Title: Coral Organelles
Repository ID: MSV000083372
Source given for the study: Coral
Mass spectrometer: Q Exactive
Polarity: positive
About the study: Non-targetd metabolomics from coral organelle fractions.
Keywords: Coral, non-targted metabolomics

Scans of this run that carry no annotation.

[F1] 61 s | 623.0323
Peak m/z|height
393.968|263
413.977|201
415.973|177
455.986|232
475.994|252
477.988|409
540.005|999
541.005|145
558.016|335
623.031|896

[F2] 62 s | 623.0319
Peak m/z|height
331.952|130
393.969|206
413.978|138
415.971|137
455.988|212
475.992|231
477.990|407
540.006|945
558.016|341
623.032|999

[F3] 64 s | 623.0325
Peak m/z|height
393.969|247
413.975|156
415.972|135
455.986|199
475.993|221
477.989|384
540.006|999
541.010|143
558.016|337
623.032|947

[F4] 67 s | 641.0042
Peak m/z|height
350.146|50
375.914|69
388.820|49
540.006|113
582.029|95
602.023|999
603.028|169
604.015|126
622.031|51
641.008|157

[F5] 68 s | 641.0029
Peak m/z|height
455.990|65
500.007|47
518.020|50
522.015|41
540.002|97
542.001|82
582.015|84
602.025|999
603.022|187
604.038|67

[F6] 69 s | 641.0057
Peak m/z|height
517.997|58
538.012|76
539.994|86
581.999|79
601.883|63
602.024|999
603.011|105
637.982|85
638.972|52
641.003|104

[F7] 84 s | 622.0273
Peak m/z|height
331.956|162
393.976|251
413.980|166
415.978|149
455.992|218
475.998|286
477.996|411
540.013|999
541.015|129
558.026|335

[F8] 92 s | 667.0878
Peak m/z|height
248.909|32
416.899|33
456.988|39
477.989|39
540.000|123
602.014|34
609.641|31
622.022|999
623.024|131

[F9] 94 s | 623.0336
Peak m/z|height
393.970|212
413.977|144
415.973|141
455.989|211
475.994|234
477.991|424
540.007|999
541.011|116
558.018|329
623.034|903

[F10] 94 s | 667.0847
Peak m/z|height
266.911|48
290.916|42
330.995|44
359.000|44
416.972|41
540.015|117
558.012|53
601.944|41
622.022|999
623.011|236

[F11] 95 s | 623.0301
Peak m/z|height
393.967|217
413.973|138
415.969|130
455.985|192
475.991|224
477.985|366
540.003|999
541.003|105
558.013|330
623.030|961

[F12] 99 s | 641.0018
Peak m/z|height
434.955|78
518.018|133
519.980|81
522.000|107
539.999|119
582.013|181
601.890|82
602.009|999
602.950|79
603.002|217

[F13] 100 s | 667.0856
Peak m/z|height
331.946|49
455.993|59
477.977|39
540.001|122
602.025|77
621.924|50
622.029|999
623.019|160

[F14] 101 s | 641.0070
Peak m/z|height
310.003|57
467.951|54
518.006|59
540.020|70
562.025|54
582.023|156
602.027|999
603.033|104
638.987|60
641.017|140

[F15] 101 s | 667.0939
Peak m/z|height
393.972|58
477.973|59
539.978|109
540.007|124
558.010|60
602.013|49
621.935|180
622.018|999
623.018|154
624.028|80

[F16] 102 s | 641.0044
Peak m/z|height
338.943|42
477.994|53
518.017|45
540.008|47
581.979|92
582.021|149
602.026|999
603.030|151
622.020|47
641.010|80

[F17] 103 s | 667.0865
Peak m/z|height
151.998|40
205.082|39
286.926|45
493.993|38
540.001|196
558.014|54
602.032|61
621.910|64
622.030|999
623.042|106

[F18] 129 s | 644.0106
Peak m/z|height
329.956|77
351.958|89
540.019|78
582.009|165
582.039|137
602.028|999
603.015|159
618.970|74
619.961|116
644.013|768

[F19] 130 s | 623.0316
Peak m/z|height
393.969|218
413.976|140
415.971|153
455.987|193
475.993|245
477.988|380
540.006|995
541.010|118
558.016|344
623.033|999

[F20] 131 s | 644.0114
Peak m/z|height
288.929|88
455.971|101
501.998|115
582.015|102
601.951|80
602.023|999
603.026|122
603.064|79
640.984|85
644.003|480

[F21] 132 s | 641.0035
Peak m/z|height
186.957|34
539.996|50
545.009|31
582.024|31
583.030|43
602.023|999
603.028|103
604.021|55
622.018|38
641.002|87

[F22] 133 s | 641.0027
Peak m/z|height
277.863|45
389.047|37
465.851|33
581.949|40
602.021|999
603.029|149
604.024|84
622.025|44
637.977|51
641.007|53

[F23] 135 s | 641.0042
Peak m/z|height
455.993|57
475.988|50
518.010|45
538.009|56
562.017|88
582.010|47
601.879|67
602.022|999
603.026|111
640.998|88

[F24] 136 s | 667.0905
Peak m/z|height
254.930|41
435.967|39
506.996|45
539.994|96
541.012|64
557.984|45
582.015|39
602.025|131
622.026|999
623.031|170

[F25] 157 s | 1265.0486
Peak m/z|height
560.811|62
622.032|135
623.044|70
643.957|104
644.014|999
645.013|425
646.043|122
786.380|67
858.454|62
971.688|73

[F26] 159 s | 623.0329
Peak m/z|height
393.970|239
413.976|147
415.971|145
455.986|213
475.992|226
477.990|389
540.006|999
541.009|130
558.018|318
623.033|863

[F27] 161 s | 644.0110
Peak m/z|height
518.009|174
539.985|94
562.010|88
582.019|192
602.023|999
603.027|165
604.020|99
637.969|116
639.973|95
644.008|566

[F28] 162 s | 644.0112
Peak m/z|height
518.013|95
519.999|104
542.009|78
562.002|124
582.022|132
601.964|77
602.028|999
603.020|107
637.965|97
644.014|497

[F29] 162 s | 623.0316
Peak m/z|height
393.970|188
413.976|129
415.971|143
455.985|190
475.994|226
477.989|390
540.005|999
541.008|123
558.016|314
623.032|940

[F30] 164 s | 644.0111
Peak m/z|height
518.032|81
522.000|112
542.006|98
562.006|80
582.020|159
602.028|999
603.021|138
637.994|74
639.968|95
644.012|724

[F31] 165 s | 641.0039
Peak m/z|height
365.033|70
414.049|69
517.996|81
540.011|102
582.012|114
583.028|77
602.020|999
603.040|149
604.027|58
641.007|270

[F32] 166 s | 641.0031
Peak m/z|height
518.008|90
540.015|58
582.016|131
583.007|51
601.944|55
602.021|999
603.024|180
604.025|54
637.963|54
641.007|88

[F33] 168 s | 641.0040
Peak m/z|height
468.838|43
517.991|44
521.993|51
538.009|92
582.009|57
601.917|46
602.022|999
603.023|207
637.966|38
640.998|72

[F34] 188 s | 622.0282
Peak m/z|height
331.954|17
393.969|29
413.975|19
415.972|24
455.987|27
475.992|37
477.991|57
540.004|133
558.017|47
622.028|999

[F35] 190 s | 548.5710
Peak m/z|height
128.068|45
159.064|999
160.068|82
195.130|46
275.042|116
278.177|45
317.055|102
382.051|52
407.942|47
523.296|47

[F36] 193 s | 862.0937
Peak m/z|height
159.064|78
181.049|172
239.091|166
241.067|999
242.069|174
424.032|58
644.007|218
645.012|118
814.511|60
843.056|59

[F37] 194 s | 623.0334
Peak m/z|height
331.952|132
393.969|222
413.975|140
415.972|146
455.985|207
475.992|251
477.988|430
540.006|999
558.016|336
623.032|935

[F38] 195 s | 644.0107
Peak m/z|height
156.086|123
156.104|85
195.113|83
437.967|88
455.988|167
582.011|129
602.016|999
603.022|111
622.041|136
644.006|232

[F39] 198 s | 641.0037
Peak m/z|height
112.078|59
156.100|80
195.114|139
453.992|55
455.978|58
540.017|55
602.021|999
603.024|117
611.289|58
637.962|55

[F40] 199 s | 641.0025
Peak m/z|height
156.097|72
159.063|84
254.177|63
518.012|92
539.998|76
601.946|65
602.022|999
603.029|222
637.977|68
641.003|122

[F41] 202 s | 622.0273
Peak m/z|height
331.952|23
393.969|38
413.976|25
415.971|21
455.986|34
475.991|39
477.987|59
540.004|156
558.015|54
622.028|999

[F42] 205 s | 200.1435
Peak m/z|height
95.027|80
102.094|90
143.068|150
157.091|100
170.095|999
171.099|247
172.105|107
174.970|160
175.069|115
200.141|904

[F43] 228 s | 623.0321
Peak m/z|height
331.953|134
393.970|223
413.977|176
415.972|149
455.987|191
475.993|233
477.989|349
540.005|999
558.016|326
623.031|819

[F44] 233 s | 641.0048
Peak m/z|height
102.061|79
373.976|61
451.094|64
455.973|59
477.986|109
497.175|61
542.869|62
562.009|91
602.021|999
603.028|179

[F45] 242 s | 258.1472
Peak m/z|height
184.078|56
201.083|33
215.040|35
215.093|999
216.100|294
253.122|37
258.147|967

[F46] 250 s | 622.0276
Peak m/z|height
331.954|22
393.971|41
413.978|26
415.973|25
455.989|32
475.994|36
477.990|59
540.008|154
558.018|54
622.031|999

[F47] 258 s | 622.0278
Peak m/z|height
331.953|24
393.971|40
413.976|25
415.972|26
455.987|41
475.992|37
477.989|68
540.006|174
558.019|58
622.031|999

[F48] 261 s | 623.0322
Peak m/z|height
331.951|130
393.967|249
413.972|143
415.969|163
455.982|198
475.991|265
477.986|399
540.001|999
558.013|340
623.026|851

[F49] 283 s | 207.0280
Peak m/z|height
121.030|530
122.031|34
149.023|999
150.027|186

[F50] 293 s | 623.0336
Peak m/z|height
393.969|239
413.974|177
415.971|141
455.986|200
475.994|256
477.988|379
540.005|999
541.011|135
558.017|317
623.033|925

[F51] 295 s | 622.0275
Peak m/z|height
331.953|22
393.969|34
413.977|24
415.972|21
455.986|34
475.994|36
477.989|69
540.007|159
558.018|51
622.030|999

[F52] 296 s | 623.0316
Peak m/z|height
393.969|260
413.974|177
415.973|147
455.987|213
475.991|279
477.989|449
540.006|999
541.009|138
558.016|369
623.031|896

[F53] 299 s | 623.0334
Peak m/z|height
331.952|118
393.970|214
413.977|140
415.971|135
455.986|209
475.993|232
477.988|412
540.006|999
558.016|307
623.032|831

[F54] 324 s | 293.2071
Peak m/z|height
119.089|39
121.029|108
149.023|999
150.026|49
163.037|224
167.034|54
193.120|46
221.043|159
247.119|39
293.210|31

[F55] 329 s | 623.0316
Peak m/z|height
393.969|263
413.976|157
415.972|162
455.987|197
475.993|294
477.989|390
540.004|999
541.005|128
558.015|334
623.031|880

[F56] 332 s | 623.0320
Peak m/z|height
393.969|263
413.975|179
415.970|178
455.986|228
475.993|267
477.989|453
540.005|999
541.010|158
558.016|396
623.032|905

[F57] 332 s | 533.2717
Peak m/z|height
113.957|51
143.003|58
162.999|35
185.036|53
266.196|38
293.069|36
331.309|46
347.261|42
402.446|40
533.272|999

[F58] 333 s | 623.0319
Peak m/z|height
331.953|145
393.970|272
413.976|187
415.971|157
455.987|216
475.995|251
477.988|428
540.005|999
558.015|381
623.031|881

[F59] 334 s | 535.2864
Peak m/z|height
99.049|51
109.064|35
172.036|34
178.122|40
184.073|32
259.070|31
350.167|35
359.751|43
533.269|103
535.287|999

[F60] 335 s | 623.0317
Peak m/z|height
331.954|112
393.970|227
413.977|141
415.972|126
455.986|192
475.993|228
477.989|372
540.005|999
558.017|291
623.032|868

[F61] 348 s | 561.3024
Peak m/z|height
107.950|20
121.107|26
136.917|24
185.044|21
259.079|50
275.234|21
318.101|19
405.166|23
501.143|18
561.301|999

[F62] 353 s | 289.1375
Peak m/z|height
131.001|614
149.012|999
158.996|230
167.023|951
171.000|228
177.007|259
191.022|596
217.037|327
227.021|253
233.032|261

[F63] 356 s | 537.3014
Peak m/z|height
104.106|149
132.105|97
135.115|51
161.133|52
171.116|48
183.115|50
187.144|65
244.923|52
267.199|53
537.303|999

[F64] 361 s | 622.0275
Peak m/z|height
393.968|41
413.977|25
415.971|27
455.986|30
475.994|35
477.988|62
540.007|145
541.005|19
558.016|55
622.029|999

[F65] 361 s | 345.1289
Peak m/z|height
99.009|35
149.023|778
150.022|41
171.001|31
245.074|98
247.025|43
303.083|999
304.089|171
305.082|52
345.130|355

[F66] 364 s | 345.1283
Peak m/z|height
105.034|999
106.040|250
121.031|69
151.040|82
163.074|386
164.073|59
175.030|78
209.096|65
209.133|82
303.087|128

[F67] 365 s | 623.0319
Peak m/z|height
393.975|214
413.981|155
415.978|132
455.992|205
476.000|217
477.995|362
540.010|999
541.012|138
558.020|371
623.036|981

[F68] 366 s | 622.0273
Peak m/z|height
331.958|23
393.973|39
413.980|30
415.978|23
455.988|34
476.000|43
477.990|73
540.007|173
558.016|58
622.031|999

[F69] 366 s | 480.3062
Peak m/z|height
107.079|65
121.103|57
184.072|76
210.185|111
308.295|253
309.287|69
313.272|58
339.290|999
340.295|240
341.299|67

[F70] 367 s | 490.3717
Peak m/z|height
104.106|999
105.111|157
132.104|174
137.086|61
151.113|56
155.013|80
178.104|161
339.288|66
371.159|67
490.369|835

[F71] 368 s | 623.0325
Peak m/z|height
331.953|117
393.970|259
413.976|149
455.986|188
475.993|244
477.988|434
540.004|999
541.008|123
558.014|378
623.031|988

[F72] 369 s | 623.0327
Peak m/z|height
393.969|184
413.975|194
415.971|141
455.985|210
475.993|224
477.990|385
540.006|999
541.010|126
558.017|344
623.033|971

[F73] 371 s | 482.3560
Peak m/z|height
104.107|818
124.999|240
177.126|34
184.072|999
185.075|123
194.861|37
382.915|31
482.361|129

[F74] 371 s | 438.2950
Peak m/z|height
138.084|65
155.011|127
266.283|999
267.296|117
284.292|258
285.309|95
364.262|62
366.255|77
381.078|65
395.654|61

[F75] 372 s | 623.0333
Peak m/z|height
393.969|247
413.975|170
415.969|142
455.986|231
475.993|248
477.988|415
540.005|978
541.009|115
558.016|305
623.033|999

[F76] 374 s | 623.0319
Peak m/z|height
393.970|215
413.975|117
415.973|151
455.987|230
475.993|270
477.987|382
540.007|999
541.010|124
558.016|349
623.031|938

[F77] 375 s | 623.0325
Peak m/z|height
331.953|114
393.970|260
413.976|143
415.973|131
455.986|215
475.992|219
477.989|340
540.006|999
558.017|334
623.032|960

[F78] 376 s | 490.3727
Peak m/z|height
103.074|47
104.108|999
106.033|44
106.111|37
109.100|40
132.101|202
141.015|41
191.177|48
353.303|52
490.376|707

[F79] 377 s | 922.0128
Peak m/z|height
184.071|76
186.096|56
313.110|48
321.117|47
365.130|192
475.031|47
613.811|49
730.624|58
796.843|53
922.011|999

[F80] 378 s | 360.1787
Peak m/z|height
105.034|881
106.038|169
120.092|44
142.942|43
163.039|61
163.075|999
164.081|72
176.986|51
296.314|44
324.255|42

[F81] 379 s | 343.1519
Peak m/z|height
105.035|999
117.069|80
147.122|52
163.075|463
164.073|49
169.986|59
224.149|63
237.090|57
263.973|64
341.254|102

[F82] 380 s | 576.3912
Peak m/z|height
95.083|43
104.104|69
105.118|46
117.063|59
119.089|48
131.083|69
169.096|108
190.103|43
413.267|72
576.393|999

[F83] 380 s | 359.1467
Peak m/z|height
105.032|137
106.075|130
149.016|323
150.020|124
159.104|151
163.067|116
245.081|153
303.079|999
304.079|182
305.075|141

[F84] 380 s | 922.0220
Peak m/z|height
156.072|54
175.032|52
359.147|151
360.133|64
363.129|52
447.679|57
487.229|62
585.052|51
789.993|61
922.025|999

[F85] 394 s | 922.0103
Peak m/z|height
184.073|128
301.079|53
301.137|391
402.934|54
450.229|51
462.986|51
468.926|58
664.337|51
709.190|51
922.008|999

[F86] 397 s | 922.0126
Peak m/z|height
301.140|331
341.207|63
441.100|54
443.046|53
471.226|61
557.292|49
813.899|58
922.013|999

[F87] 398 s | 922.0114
Peak m/z|height
184.063|59
201.119|35
245.080|60
301.136|93
399.249|46
922.017|999

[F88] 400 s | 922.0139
Peak m/z|height
134.029|50
184.080|50
189.107|63
209.073|57
238.092|51
301.143|228
302.150|67
305.215|70
495.234|91
922.014|999

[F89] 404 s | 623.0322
Peak m/z|height
331.949|163
393.965|279
413.971|196
415.965|193
455.982|210
475.991|269
477.984|494
540.000|999
558.011|409
623.027|906

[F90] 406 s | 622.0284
Peak m/z|height
393.970|42
413.975|34
415.969|27
455.987|37
475.994|41
477.988|70
540.006|177
541.005|18
558.016|56
622.029|999

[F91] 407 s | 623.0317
Peak m/z|height
393.967|229
413.976|156
415.971|150
455.986|241
475.991|245
477.988|359
540.006|999
541.010|147
558.017|316
623.032|879

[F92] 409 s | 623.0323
Peak m/z|height
331.956|155
393.973|280
413.979|189
415.973|160
455.992|221
475.998|212
477.991|438
540.010|999
558.020|356
623.037|864

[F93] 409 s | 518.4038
Peak m/z|height
104.108|806
105.113|71
132.101|296
133.106|25
518.406|999

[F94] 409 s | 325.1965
Peak m/z|height
109.104|74
119.066|49
162.107|57
186.081|41
186.227|41
200.161|42
219.139|52
269.120|61
323.195|54
325.197|999

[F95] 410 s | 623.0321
Peak m/z|height
393.970|195
413.976|157
415.972|155
455.987|201
475.992|267
477.989|380
540.006|999
541.008|121
558.018|310
623.033|947

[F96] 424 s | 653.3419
Peak m/z|height
329.181|75
531.337|89
545.266|68
575.221|76
575.316|432
576.302|84
577.325|74
593.318|146
635.339|188
653.348|999

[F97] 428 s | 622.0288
Peak m/z|height
351.960|22
393.971|51
413.979|30
415.975|24
455.989|40
475.994|46
477.990|74
540.008|173
558.019|58
622.031|999

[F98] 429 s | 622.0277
Peak m/z|height
331.953|21
393.970|26
413.976|20
455.987|34
475.992|31
477.990|59
540.006|153
541.007|18
558.018|52
622.029|999

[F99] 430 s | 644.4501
Peak m/z|height
104.107|969
105.112|73
132.101|204
133.102|50
145.104|51
184.055|35
262.256|38
265.196|36
642.425|42
644.452|999

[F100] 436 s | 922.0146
Peak m/z|height
158.016|65
175.028|58
191.046|64
199.997|75
200.840|75
353.262|148
591.240|68
782.496|61
919.426|81
922.011|999

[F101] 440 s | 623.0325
Peak m/z|height
393.971|271
413.976|186
415.972|181
455.989|222
475.996|263
477.991|503
540.008|999
541.012|142
558.019|368
623.035|858

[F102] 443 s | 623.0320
Peak m/z|height
393.969|254
413.975|145
415.972|150
455.984|156
475.992|210
477.988|425
540.006|999
541.008|119
558.014|358
623.031|945

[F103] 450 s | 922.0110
Peak m/z|height
165.088|58
184.073|117
273.093|56
301.144|55
302.147|61
426.737|59
757.138|57
789.987|64
860.322|56
922.010|999

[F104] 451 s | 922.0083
Peak m/z|height
203.135|63
204.030|71
234.082|61
242.850|58
290.168|60
301.141|80
331.267|64
595.662|58
915.807|77
922.011|999

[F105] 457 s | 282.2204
Peak m/z|height
97.066|31
105.067|24
134.097|678
135.099|88
196.116|22
200.094|26
210.125|44
211.136|121
282.221|999

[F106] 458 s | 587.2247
Peak m/z|height
483.210|158
484.216|96
487.211|84
511.211|218
512.217|111
527.205|384
543.239|112
544.243|135
558.019|88
587.227|999

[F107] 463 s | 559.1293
Peak m/z|height
223.067|64
224.062|107
225.060|83
226.044|86
227.039|64
287.012|65
299.069|103
356.064|66
357.068|81
559.133|999

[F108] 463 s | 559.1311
Peak m/z|height
223.065|105
224.058|88
225.045|92
226.053|68
287.010|107
303.095|74
304.084|97
355.059|80
377.262|71
559.133|999

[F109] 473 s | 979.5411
Peak m/z|height
331.225|13
359.258|11
405.136|19
677.316|111
678.319|44
705.345|98
706.349|31
817.489|18
818.493|11
979.543|999

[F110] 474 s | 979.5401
Peak m/z|height
347.097|16
405.132|29
515.261|15
677.314|135
678.314|51
679.326|21
705.348|120
706.352|51
817.488|32
979.541|999

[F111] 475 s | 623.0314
Peak m/z|height
331.951|147
393.968|271
413.976|124
415.968|160
455.984|187
475.995|233
477.987|374
540.005|966
558.013|311
623.031|999

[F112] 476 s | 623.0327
Peak m/z|height
393.970|246
413.976|162
415.973|195
455.987|236
475.994|260
477.989|468
540.006|999
541.008|151
558.017|320
623.033|786

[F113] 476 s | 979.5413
Peak m/z|height
169.057|30
284.814|40
342.780|35
405.138|36
543.288|47
677.308|102
678.319|54
705.341|93
706.350|73
979.545|999

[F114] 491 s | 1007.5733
Peak m/z|height
148.118|34
286.222|36
359.259|50
444.763|36
569.301|37
679.322|51
681.339|53
705.342|124
706.369|79
1007.575|999

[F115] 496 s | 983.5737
Peak m/z|height
145.055|80
335.252|99
449.668|72
525.264|86
681.370|97
682.368|97
705.339|120
979.538|124
981.518|79
983.574|999

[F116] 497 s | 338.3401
Peak m/z|height
107.085|107
144.142|58
170.153|66
184.887|48
219.870|53
256.262|999
257.265|93
326.913|68
336.189|86
338.338|138

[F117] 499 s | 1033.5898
Peak m/z|height
147.115|46
165.123|26
284.829|43
359.253|104
385.272|36
705.262|26
705.350|38
731.376|97
732.363|62
1033.589|999

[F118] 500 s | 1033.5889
Peak m/z|height
347.095|36
359.257|35
385.275|23
386.268|31
705.355|94
731.366|181
732.364|63
794.476|22
871.558|23
1033.588|999
